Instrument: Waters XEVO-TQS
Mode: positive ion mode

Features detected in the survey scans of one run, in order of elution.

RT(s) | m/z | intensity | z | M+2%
125 | 761.579 | 1.2e7 | - | -
128 | 835.186 | 1.4e7 | - | -
147 | 326.049 | 1.4e7 | - | -
147 | 488.005 | 1.1e7 | - | -
150 | 460.608 | 1.5e7 | - | -
150 | 570.323 | 1.4e7 | - | -
150 | 570.131 | 1.2e7 | - | -
153 | 570.451 | 1.7e7 | - | -
153 | 542.606 | 1.3e7 | - | -
153 | 570.579 | 1.3e7 | - | -
153 | 487.941 | 1.3e7 | - | -
153 | 570.707 | 1.2e7 | - | -
153 | 570.643 | 1.2e7 | - | -
160 | 516.746 | 1.0e7 | - | -
163 | 267.922 | 1.3e7 | - | -
166 | 268.434 | 1.3e7 | - | -
166 | 570.003 | 1.2e7 | - | -
166 | 268.626 | 1.2e7 | - | -
169 | 269.074 | 1.1e7 | - | -
169 | 415.094 | 1.0e7 | - | -
172 | 393.137 | 1.3e7 | - | -
172 | 393.329 | 1.3e7 | - | -
172 | 349.159 | 1.2e7 | - | -
172 | 393.073 | 1.2e7 | - | -
172 | 268.882 | 1.1e7 | - | -
175 | 268.562 | 1.4e7 | - | -
175 | 570.067 | 1.2e7 | - | -
175 | 268.946 | 1.2e7 | - | -
179 | 263.120 | 1.6e7 | - | -
179 | 262.736 | 1.4e7 | - | -
179 | 269.010 | 1.1e7 | - | -
179 | 268.690 | 1.1e7 | - | -
182 | 180.919 | 2.0e7 | - | -
182 | 181.111 | 2.0e7 | - | -
182 | 181.175 | 1.9e7 | - | -
182 | 180.855 | 1.9e7 | - | -
182 | 180.791 | 1.7e7 | - | -
182 | 180.727 | 1.7e7 | - | -
182 | 263.056 | 1.6e7 | - | -
182 | 180.663 | 1.5e7 | - | -
182 | 181.239 | 1.5e7 | - | -
182 | 268.498 | 1.5e7 | - | -
182 | 262.864 | 1.5e7 | - | -
182 | 393.265 | 1.5e7 | - | -
182 | 262.800 | 1.4e7 | - | -
182 | 392.945 | 1.3e7 | - | -
182 | 139.497 | 1.3e7 | - | -
182 | 393.009 | 1.3e7 | - | -
182 | 263.184 | 1.2e7 | - | -
182 | 393.201 | 1.2e7 | - | -
182 | 181.303 | 1.2e7 | - | -
182 | 144.875 | 1.1e7 | - | -
185 | 180.983 | 1.9e7 | - | -
185 | 262.992 | 1.5e7 | - | -
185 | 262.672 | 1.5e7 | - | -
185 | 269.138 | 1.1e7 | - | -
188 | 262.928 | 1.5e7 | - | -
188 | 140.393 | 1.3e7 | - | -
188 | 349.223 | 1.2e7 | - | -
188 | 349.031 | 1.1e7 | - | -
194 | 402.035 | 1.5e7 | - | -
194 | 387.760 | 1.4e7 | - | -
197 | 834.674 | 2.0e7 | - | -
197 | 831.346 | 1.9e7 | - | -
197 | 834.802 | 1.9e7 | - | -
197 | 834.866 | 1.9e7 | - | -
197 | 761.259 | 1.8e7 | - | -
197 | 835.058 | 1.8e7 | - | -
197 | 834.930 | 1.7e7 | - | -
197 | 835.122 | 1.7e7 | - | -
197 | 402.163 | 1.6e7 | - | -
197 | 535.565 | 1.5e7 | - | -
197 | 541.966 | 1.5e7 | - | -
197 | 401.971 | 1.4e7 | - | -
197 | 460.543 | 1.4e7 | - | -
197 | 326.626 | 1.3e7 | - | -
197 | 326.113 | 1.3e7 | - | -
197 | 542.030 | 1.3e7 | - | -
197 | 239.754 | 1.3e7 | - | -
197 | 349.095 | 1.3e7 | - | -
197 | 761.963 | 1.2e7 | - | -
197 | 570.643 | 1.2e7 | - | -
197 | 401.907 | 1.2e7 | - | -
201 | 612.057 | 2.1e7 | - | -
201 | 612.121 | 2.0e7 | - | -
201 | 611.289 | 2.0e7 | - | -
201 | 687.139 | 2.0e7 | - | -
201 | 611.417 | 1.9e7 | - | -
201 | 612.185 | 1.9e7 | - | -
201 | 611.353 | 1.9e7 | - | -
201 | 834.738 | 1.9e7 | - | -
201 | 835.250 | 1.7e7 | - | -
201 | 609.369 | 1.6e7 | - | -
201 | 536.205 | 1.6e7 | - | -
201 | 535.757 | 1.6e7 | - | -
201 | 761.899 | 1.5e7 | - | -
201 | 761.451 | 1.4e7 | - | -
201 | 612.505 | 1.2e7 | - | -
204 | 687.075 | 2.0e7 | - | -
204 | 761.323 | 2.0e7 | - | -
204 | 611.993 | 2.0e7 | - | -
204 | 611.673 | 1.9e7 | - | -
204 | 535.949 | 1.7e7 | - | -
204 | 612.377 | 1.6e7 | - | -
204 | 536.013 | 1.6e7 | - | -
204 | 761.387 | 1.6e7 | - | -
204 | 687.267 | 1.5e7 | - | -
204 | 761.771 | 1.4e7 | - | -
207 | 611.609 | 1.9e7 | - | -
207 | 757.291 | 1.4e7 | - | -
210 | 362.794 | 1.2e7 | - | -
210 | 349.223 | 1.2e7 | - | -
213 | 570.579 | 1.2e7 | - | -
220 | 349.031 | 1.2e7 | - | -
223 | 460.608 | 1.1e7 | - | -
223 | 269.586 | 9.8e6 | - | -
226 | 129.061 | 1.7e7 | - | -
226 | 349.159 | 1.2e7 | - | -
226 | 269.778 | 1.1e7 | - | -
229 | 128.677 | 1.3e7 | - | -
229 | 128.613 | 1.2e7 | - | -
229 | 270.162 | 1.0e7 | - | -
232 | 269.010 | 2.1e7 | - | -
232 | 269.138 | 2.0e7 | - | -
232 | 269.202 | 1.9e7 | - | -
232 | 128.869 | 1.8e7 | - | -
232 | 128.997 | 1.7e7 | - | -
232 | 269.266 | 1.5e7 | - | -
232 | 344.998 | 1.5e7 | - | -
232 | 269.970 | 1.3e7 | - | -
232 | 269.842 | 1.2e7 | - | -
232 | 269.906 | 1.2e7 | - | -
232 | 326.369 | 1.1e7 | - | -
232 | 326.241 | 1.0e7 | - | -
235 | 262.864 | 2.0e7 | - | -
235 | 262.928 | 2.0e7 | - | -
235 | 263.120 | 1.9e7 | - | -
235 | 263.056 | 1.8e7 | - | -
235 | 262.736 | 1.8e7 | - | -
235 | 263.184 | 1.7e7 | - | -
235 | 262.800 | 1.7e7 | - | -
235 | 344.742 | 1.6e7 | - | -
235 | 345.062 | 1.6e7 | - | -
235 | 344.806 | 1.6e7 | - | -
235 | 344.870 | 1.6e7 | - | -
235 | 262.608 | 1.6e7 | - | -
235 | 262.672 | 1.6e7 | - | -
235 | 344.934 | 1.5e7 | - | -
235 | 344.614 | 1.5e7 | - | -
235 | 263.248 | 1.5e7 | - | -
235 | 262.544 | 1.3e7 | - | -
235 | 344.678 | 1.3e7 | - | -
235 | 344.550 | 1.2e7 | - | -
239 | 362.858 | 9.5e6 | - | -
242 | 415.030 | 1.6e7 | - | -
242 | 334.820 | 1.4e7 | - | -
245 | 144.747 | 2.0e7 | - | -
245 | 144.939 | 1.9e7 | - | -
245 | 144.875 | 1.9e7 | - | -
245 | 145.131 | 1.7e7 | - | -
245 | 145.195 | 1.7e7 | - | -
245 | 145.067 | 1.6e7 | - | -
245 | 144.683 | 1.6e7 | - | -
245 | 144.811 | 1.6e7 | - | -
245 | 144.619 | 1.4e7 | - | -
245 | 144.555 | 1.0e7 | - | -
248 | 180.535 | 1.5e7 | - | -
251 | 181.303 | 2.1e7 | - | -
251 | 268.242 | 2.0e7 | - | -
251 | 181.367 | 1.4e7 | - | -
251 | 832.690 | 1.4e7 | - | -
251 | 139.497 | 1.3e7 | - | -
251 | 798.831 | 1.1e7 | - | -
251 | 686.755 | 9.3e6 | - | -
254 | 267.602 | 1.8e7 | - | -
254 | 267.666 | 1.6e7 | - | -
254 | 686.179 | 1.2e7 | - | -
254 | 267.474 | 1.1e7 | - | -
254 | 358.569 | 1.1e7 | - | -
254 | 460.095 | 1.0e7 | - | -
254 | 358.890 | 9.8e6 | - | -
254 | 165.170 | 8.9e6 | - | -
254 | 542.158 | 8.9e6 | - | -
258 | 832.498 | 1.4e7 | - | -
258 | 685.603 | 1.3e7 | - | -
258 | 685.411 | 1.2e7 | - | -
258 | 831.474 | 1.2e7 | - | -
258 | 833.842 | 9.8e6 | - | -
261 | 124.067 | 1.3e7 | - | -
261 | 402.291 | 1.1e7 | - | -
261 | 833.330 | 1.1e7 | - | -
261 | 833.266 | 1.1e7 | - | -
261 | 402.099 | 1.1e7 | - | -
261 | 834.034 | 9.7e6 | - | -
261 | 609.945 | 9.6e6 | - | -
264 | 832.562 | 1.4e7 | - | -
264 | 685.987 | 1.3e7 | - | -
264 | 123.875 | 1.3e7 | - | -
264 | 685.859 | 1.2e7 | - | -
264 | 683.426 | 1.2e7 | - | -
264 | 685.731 | 1.2e7 | - | -
264 | 833.138 | 1.1e7 | - | -
264 | 140.393 | 1.1e7 | - | -
264 | 686.307 | 1.1e7 | - | -
264 | 833.778 | 1.1e7 | - | -
283 | 262.992 | 2.1e7 | - | -
283 | 513.737 | 1.8e7 | - | -
283 | 262.544 | 1.5e7 | - | -
286 | 144.811 | 1.4e7 | - | -
289 | 180.791 | 2.0e7 | - | -
289 | 180.663 | 1.6e7 | - | -
289 | 144.875 | 1.4e7 | - | -
289 | 144.747 | 1.3e7 | - | -
289 | 144.683 | 1.2e7 | - | -
289 | 145.131 | 1.2e7 | - | -
289 | 145.195 | 1.2e7 | - | -
289 | 145.067 | 1.2e7 | - | -
289 | 349.159 | 1.0e7 | - | -
292 | 181.239 | 1.9e7 | - | -
292 | 180.599 | 1.5e7 | - | -
292 | 459.967 | 1.2e7 | - | -
292 | 516.618 | 1.2e7 | - | -
292 | 349.095 | 1.1e7 | - | -
292 | 460.223 | 1.1e7 | - | -
292 | 349.223 | 1.0e7 | - | -
292 | 570.131 | 1.0e7 | - | -
296 | 180.727 | 1.8e7 | - | -
296 | 181.303 | 1.6e7 | - | -
296 | 357.033 | 1.2e7 | - | -
296 | 460.159 | 1.0e7 | - | -
302 | 356.905 | 1.2e7 | - | -
305 | 460.480 | 1.1e7 | - | -
305 | 460.287 | 9.9e6 | - | -
305 | 570.387 | 9.8e6 | - | -
308 | 180.855 | 2.0e7 | - | -
308 | 139.561 | 1.8e7 | - | -
308 | 799.855 | 9.3e6 | - | -
311 | 181.047 | 2.0e7 | - | -
311 | 542.478 | 1.2e7 | - | -
311 | 144.619 | 1.2e7 | - | -
311 | 460.352 | 1.1e7 | - | -
311 | 362.858 | 9.9e6 | - | -
311 | 570.195 | 9.0e6 | - | -
318 | 459.903 | 1.4e7 | - | -
318 | 388.656 | 1.3e7 | - | -
318 | 124.067 | 1.3e7 | - | -
318 | 402.355 | 1.2e7 | - | -
318 | 798.639 | 1.1e7 | - | -
318 | 460.095 | 1.0e7 | - | -
318 | 799.343 | 9.4e6 | - | -
318 | 541.966 | 9.3e6 | - | -
318 | 610.265 | 9.2e6 | - | -
321 | 140.265 | 2.1e7 | - | -
321 | 358.761 | 1.5e7 | - | -
321 | 140.329 | 1.5e7 | - | -
321 | 356.649 | 1.3e7 | - | -
321 | 799.023 | 1.1e7 | - | -
321 | 124.131 | 1.0e7 | - | -
324 | 459.839 | 1.6e7 | - | -
324 | 570.259 | 9.8e6 | - | -
324 | 686.563 | 8.8e6 | - | -
327 | 542.158 | 1.1e7 | - | -
327 | 362.794 | 1.1e7 | - | -
327 | 798.959 | 1.1e7 | - | -
327 | 542.286 | 1.1e7 | - | -
327 | 799.279 | 9.8e6 | - | -
330 | 358.953 | 1.4e7 | - | -
330 | 609.945 | 1.3e7 | - | -
330 | 799.215 | 1.0e7 | - | -
334 | 181.175 | 2.0e7 | - | -
334 | 833.842 | 1.4e7 | - | -
334 | 356.841 | 1.3e7 | - | -
334 | 388.592 | 1.3e7 | - | -
334 | 356.969 | 1.2e7 | - | -
334 | 609.817 | 1.1e7 | - | -
334 | 799.151 | 1.1e7 | - | -
334 | 178.550 | 1.0e7 | - | -
334 | 622.042 | 9.9e6 | - | -
340 | 533.901 | 9.5e6 | - | -
343 | 542.094 | 9.2e6 | - | -
346 | 358.890 | 1.4e7 | - | -
346 | 542.414 | 1.4e7 | - | -
349 | 358.569 | 1.5e7 | - | -
349 | 798.511 | 1.2e7 | - | -
353 | 240.202 | 1.8e7 | - | -
353 | 833.906 | 1.2e7 | - | -
353 | 356.585 | 1.1e7 | - | -
353 | 666.080 | 9.9e6 | - | -
356 | 686.371 | 1.4e7 | - | -
356 | 239.818 | 1.3e7 | - | -
356 | 490.373 | 1.0e7 | - | -
356 | 687.011 | 9.4e6 | - | -
359 | 402.227 | 1.5e7 | - | -
359 | 387.824 | 1.3e7 | - | -
359 | 798.831 | 1.2e7 | - | -
359 | 487.813 | 1.2e7 | - | -
359 | 683.362 | 1.2e7 | - | -
359 | 489.861 | 1.1e7 | - | -
359 | 401.971 | 1.1e7 | - | -
362 | 761.259 | 1.2e7 | - | -
362 | 356.521 | 1.2e7 | - | -
365 | 831.794 | 1.8e7 | - | -
365 | 832.370 | 1.5e7 | - | -
365 | 833.330 | 1.4e7 | - | -
365 | 833.266 | 1.4e7 | - | -
365 | 834.162 | 1.1e7 | - | -
365 | 610.265 | 1.1e7 | - | -
368 | 831.858 | 1.8e7 | - | -
368 | 832.178 | 1.7e7 | - | -
368 | 833.010 | 1.6e7 | - | -
368 | 831.602 | 1.6e7 | - | -
368 | 832.946 | 1.5e7 | - | -
368 | 832.882 | 1.4e7 | - | -
368 | 610.137 | 1.4e7 | - | -
368 | 798.575 | 1.2e7 | - | -
371 | 686.051 | 1.9e7 | - | -
371 | 832.050 | 1.9e7 | - | -
371 | 832.690 | 1.7e7 | - | -
371 | 832.242 | 1.6e7 | - | -
371 | 833.458 | 1.4e7 | - | -
371 | 831.538 | 1.4e7 | - | -
371 | 609.881 | 1.3e7 | - | -
371 | 760.747 | 1.3e7 | - | -
371 | 609.689 | 1.2e7 | - | -
371 | 834.098 | 1.2e7 | - | -
371 | 388.656 | 1.1e7 | - | -
371 | 446.013 | 1.1e7 | - | -
375 | 686.115 | 1.8e7 | - | -
375 | 685.731 | 1.8e7 | - | -
375 | 686.307 | 1.4e7 | - | -
375 | 760.875 | 1.4e7 | - | -
375 | 833.522 | 1.4e7 | - | -
375 | 610.009 | 1.2e7 | - | -
375 | 609.753 | 1.2e7 | - | -
375 | 798.895 | 1.2e7 | - | -
375 | 609.625 | 1.1e7 | - | -
375 | 666.144 | 1.1e7 | - | -
378 | 240.394 | 1.7e7 | - | -
378 | 686.243 | 1.7e7 | - | -
378 | 761.195 | 1.3e7 | - | -
378 | 833.394 | 1.2e7 | - | -
378 | 610.073 | 1.2e7 | - | -
378 | 686.883 | 1.0e7 | - | -
381 | 268.306 | 1.9e7 | - | -
381 | 685.539 | 1.7e7 | - | -
381 | 832.818 | 1.5e7 | - | -
381 | 833.650 | 1.3e7 | - | -
381 | 798.767 | 1.2e7 | - | -
384 | 832.434 | 1.7e7 | - | -
384 | 832.114 | 1.6e7 | - | -
384 | 832.626 | 1.6e7 | - | -
384 | 833.138 | 1.5e7 | - | -
384 | 358.825 | 1.4e7 | - | -
384 | 761.067 | 1.4e7 | - | -
384 | 833.202 | 1.4e7 | - | -
384 | 359.018 | 1.3e7 | - | -
384 | 833.586 | 1.3e7 | - | -
384 | 761.131 | 1.2e7 | - | -
384 | 834.034 | 1.1e7 | - | -
384 | 710.310 | 1.0e7 | - | -
387 | 685.219 | 1.9e7 | - | -
387 | 831.666 | 1.8e7 | - | -
387 | 832.306 | 1.6e7 | - | -
387 | 358.441 | 1.6e7 | - | -
387 | 832.754 | 1.5e7 | - | -
387 | 833.714 | 1.3e7 | - | -
387 | 760.811 | 1.3e7 | - | -
387 | 356.777 | 1.2e7 | - | -
387 | 446.141 | 1.1e7 | - | -
390 | 831.922 | 1.9e7 | - | -
390 | 831.730 | 1.7e7 | - | -
390 | 832.562 | 1.5e7 | - | -
390 | 760.683 | 1.5e7 | - | -
390 | 358.313 | 1.2e7 | - | -
390 | 799.087 | 1.2e7 | - | -
394 | 685.667 | 1.8e7 | - | -
394 | 358.697 | 1.5e7 | - | -
394 | 761.003 | 1.3e7 | - | -
394 | 798.703 | 1.1e7 | - | -
397 | 831.986 | 1.8e7 | - | -
397 | 833.970 | 1.3e7 | - | -
397 | 359.082 | 1.3e7 | - | -
397 | 305.692 | 1.1e7 | - | -
400 | 757.419 | 1.9e7 | - | -
400 | 362.730 | 1.6e7 | - | -
400 | 832.498 | 1.6e7 | - | -
400 | 358.633 | 1.5e7 | - | -
400 | 757.355 | 1.4e7 | - | -
400 | 831.474 | 1.2e7 | - | -
400 | 833.778 | 1.2e7 | - | -
403 | 685.603 | 2.0e7 | - | -
403 | 334.756 | 1.4e7 | - | -
403 | 833.074 | 1.3e7 | - | -
403 | 686.435 | 1.2e7 | - | -
403 | 359.594 | 1.2e7 | - | -
403 | 834.226 | 1.1e7 | - | -
403 | 402.483 | 1.0e7 | - | -
406 | 402.291 | 1.4e7 | - | -
406 | 798.447 | 1.0e7 | - | -
409 | 387.888 | 1.6e7 | - | -
